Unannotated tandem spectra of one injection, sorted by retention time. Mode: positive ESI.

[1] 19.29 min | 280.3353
179.987 | 999; 182.028 | 112; 153.007 | 100; 180.964 | 60; 252.095 | 55; 263.104 | 49
147.945 | 34; 189.012 | 27; 230.016 | 26; 249.030 | 24; 153.975 | 23

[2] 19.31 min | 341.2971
109.012 | 999; 285.158 | 766; 111.112 | 615; 137.071 | 531; 314.959 | 449; 322.301 | 312
247.181 | 309; 323.293 | 293; 312.085 | 279; 110.882 | 257; 249.178 | 247; 304.087 | 235
281.037 | 234; 198.991 | 225; 187.084 | 210; 163.053 | 207; 266.847 | 195; 264.981 | 191
191.116 | 180; 227.937 | 176; 110.085 | 175; 123.087 | 169; 332.738 | 156; 304.315 | 155
154.147 | 149; 173.084 | 146; 149.061 | 144; 293.834 | 138; 171.209 | 133; 165.116 | 131
325.343 | 121; 265.185 | 121; 285.960 | 119; 325.712 | 116; 206.147 | 115

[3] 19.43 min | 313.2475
237.150 | 999; 108.990 | 748; 219.235 | 737; 123.056 | 561; 236.918 | 501; 137.085 | 389
257.089 | 385; 265.173 | 342; 294.848 | 290; 163.066 | 273; 293.281 | 273; 149.127 | 265
289.709 | 242; 124.115 | 219; 121.065 | 210; 296.262 | 204; 107.100 | 202; 239.140 | 200
157.084 | 200; 135.007 | 192; 203.135 | 185; 113.069 | 170; 171.147 | 169; 163.959 | 168
164.961 | 166; 258.187 | 146; 111.133 | 144; 177.086 | 135; 266.178 | 124; 269.147 | 123
266.967 | 119; 304.242 | 113; 284.897 | 113; 144.998 | 112

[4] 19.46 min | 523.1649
299.245 | 999; 493.147 | 367; 407.928 | 325; 504.196 | 268; 500.285 | 240; 470.451 | 233
205.172 | 218; 279.303 | 190; 515.054 | 176; 211.123 | 163; 477.835 | 160; 442.680 | 155
501.741 | 154; 503.321 | 153; 492.306 | 152; 511.662 | 148; 521.591 | 147; 442.054 | 145
513.272 | 144; 297.275 | 142; 478.715 | 134; 480.242 | 131; 330.757 | 131; 396.886 | 128
464.430 | 122; 504.909 | 121; 282.116 | 119; 505.429 | 114; 238.803 | 106; 475.996 | 106
491.304 | 105; 475.727 | 101; 509.428 | 100; 300.323 | 99; 520.996 | 93; 223.115 | 92

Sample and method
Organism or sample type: Fungi
Acquired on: amaZon X
Preparation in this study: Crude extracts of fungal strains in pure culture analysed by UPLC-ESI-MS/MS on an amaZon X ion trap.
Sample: setting: root endosphere isolate; method: UPLC-ESI-MS/MS, amaZon X; material: crude extract of pure fungal culture
Dataset: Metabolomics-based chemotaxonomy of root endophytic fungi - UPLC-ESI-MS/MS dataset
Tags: Endophytes, Fungi
